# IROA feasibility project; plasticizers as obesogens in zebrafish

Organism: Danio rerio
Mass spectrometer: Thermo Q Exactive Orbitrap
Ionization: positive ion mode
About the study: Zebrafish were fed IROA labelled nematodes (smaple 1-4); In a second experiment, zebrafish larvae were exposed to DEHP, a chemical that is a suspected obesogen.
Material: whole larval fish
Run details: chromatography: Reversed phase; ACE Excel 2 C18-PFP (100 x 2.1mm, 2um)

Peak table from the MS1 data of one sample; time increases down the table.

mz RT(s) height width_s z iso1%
264.141 459 7.3e4 2 - -
195.993 459 5.2e4 110 - -
84.057 459 4.8e4 3 - -
113.017 459 4.8e4 16 - -
124.083 459 1.1e5 1 - -
209.198 459 7.7e4 2 - -
70.514 459 6.8e4 6 - -
173.079 459 5.9e4 1 - -
75.030 459 1.7e5 1 - -
146.091 459 1.6e5 2 - -
109.022 459 1.1e5 117 - -
79.520 459 1.0e5 4 - -
164.561 459 1.0e5 3 - -
229.092 459 7.6e4 2 - -
130.966 459 3.4e5 180 - -
119.071 459 3.1e5 2 - -
147.100 459 2.9e5 2 - -
246.073 459 2.8e5 2 - -
430.258 459 2.6e5 2 - -
153.054 459 2.4e5 2 - -
292.067 459 2.3e5 2 - -
422.237 459 2.0e5 1 - -
168.571 459 1.8e5 3 - -
181.097 459 1.6e5 2 - -
146.060 459 1.4e5 2 - -
152.099 459 1.2e5 2 - -
97.028 459 8.5e4 1 - -
98.515 459 5.1e4 1 - -
117.066 459 4.8e4 2 - -
76.030 459 3.5e5 1 - -
153.106 459 3.4e5 2 - -
420.224 459 3.2e5 1 - -
117.057 459 2.8e5 2 - -
163.095 459 2.4e5 2 - -
197.102 459 2.3e5 2 - -
114.073 459 2.0e5 76 - -
260.098 459 1.7e5 2 - -
130.065 459 1.6e5 2 - -
412.206 459 1.5e5 1 1 33
200.104 459 1.5e5 2 - -
